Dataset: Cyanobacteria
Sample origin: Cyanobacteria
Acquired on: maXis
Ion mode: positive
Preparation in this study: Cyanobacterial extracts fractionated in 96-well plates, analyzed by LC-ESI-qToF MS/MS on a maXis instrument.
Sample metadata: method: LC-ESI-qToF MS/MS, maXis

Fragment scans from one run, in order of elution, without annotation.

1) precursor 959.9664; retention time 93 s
(959.9612,100),(174.0420,9),(265.2211,7),(592.4468,6),(687.6954,6),(446.8632,6),(199.1348,6),(831.5845,6),(915.6839,6)

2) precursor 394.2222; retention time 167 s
(394.2214,100),(375.1260,11),(300.1086,9),(154.0281,8),(259.7233,8),(339.1056,8),(98.9691,7),(137.0734,7),(200.1302,7),(184.0518,7),(199.1038,7),(257.0902,7),(391.6998,7),(134.1001,7),(192.0427,7),(193.0535,6),(348.0703,6),(158.0732,6)

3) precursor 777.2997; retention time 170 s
(777.2983,100),(733.2740,25),(749.3109,14),(774.2941,10),(245.1628,10),(410.0697,10),(644.4862,10),(568.1688,10),(734.2681,10),(316.1116,9),(643.4508,9),(374.0594,9),(356.1749,9),(434.6500,9),(543.2985,9),(610.1333,9),(376.1525,8),(385.0987,8)

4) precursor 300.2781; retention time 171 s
(300.2766,100),(140.1418,12),(284.0854,9),(253.0946,8),(219.1035,7),(255.0361,6),(257.1414,6),(220.1105,5),(194.1281,5),(240.9799,5),(96.0585,5),(226.0365,5),(185.0703,5),(245.0941,5),(285.2204,5),(158.1183,4),(226.0605,4),(254.1152,4)

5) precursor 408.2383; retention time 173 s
(408.2376,100),(100.1108,16),(146.1169,7),(260.1876,7),(361.1274,5),(101.1172,5),(217.1223,5),(371.1087,5),(337.0893,5),(363.1158,5),(165.0424,5),(216.0269,5),(151.1909,5),(174.0577,5),(242.0841,5),(392.1846,5),(145.0675,4),(204.9255,4)

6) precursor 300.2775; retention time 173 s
(300.2759,100),(219.0959,10),(292.7823,9),(256.0949,8),(122.0992,8),(212.1798,7),(262.1346,7),(197.0898,7),(233.0411,7),(254.1913,7),(203.0182,7),(263.7354,7),(281.7286,7),(168.1406,6),(171.1318,6),(213.1618,6),(166.9939,6),(255.1219,6)

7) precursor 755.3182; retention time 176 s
(755.3159,100),(415.1798,41),(443.1767,27),(557.2164,16),(301.0965,14),(318.1270,13),(444.1737,13),(417.1753,12),(738.2701,11),(279.0953,10),(460.1664,9),(558.2233,8),(738.2901,8),(416.1786,8),(614.2755,7),(171.1094,7),(613.2416,7),(297.1306,7)

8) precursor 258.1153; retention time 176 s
(200.1022,100),(228.0913,100),(258.1125,89),(171.1044,87),(242.1063,79),(214.1132,75),(143.0751,73),(215.9860,71),(213.1000,66),(229.1342,62),(182.0565,58),(168.0682,56),(241.0726,56),(161.1367,52),(234.9562,51),(198.0871,50),(229.0916,50),(119.0049,50)

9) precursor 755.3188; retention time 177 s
(755.3152,100),(415.1773,57),(443.1754,34),(557.2147,29),(416.1804,19),(301.0972,17),(346.1219,16),(318.1302,15),(279.1031,13),(297.1361,13),(461.1645,13),(444.1718,12),(460.1627,11),(181.0981,10),(472.1954,10),(695.2632,9),(527.2283,9),(418.1881,7)

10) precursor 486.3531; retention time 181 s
(369.2735,100),(486.3570,55),(370.2790,33),(242.1761,17),(341.2793,14),(341.2422,14),(342.2357,13),(100.1143,13),(302.0877,11),(449.3659,10),(186.0527,10),(415.0663,9),(196.1706,9),(254.0993,9),(483.8136,9),(342.2798,9),(385.4736,9),(261.1496,9)

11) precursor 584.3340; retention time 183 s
(584.3340,100),(250.1408,40),(202.0488,36),(365.2177,15),(251.1407,14),(232.0578,13),(178.1209,12),(208.0908,11),(265.1512,10),(100.1129,10),(178.0797,10),(309.1404,9),(200.1666,8),(429.2012,8),(442.2305,8),(470.3161,8),(156.1392,8),(190.0155,8)

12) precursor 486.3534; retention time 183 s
(369.2730,100),(486.3527,100),(242.1758,59),(370.2805,52),(166.0565,34),(452.2862,33),(450.1215,31),(157.1029,31),(433.7790,30),(119.0853,30),(140.9690,30),(192.1008,30),(372.1025,30),(329.1126,28),(468.1389,28),(475.1671,28),(316.2531,28),(100.1130,27)
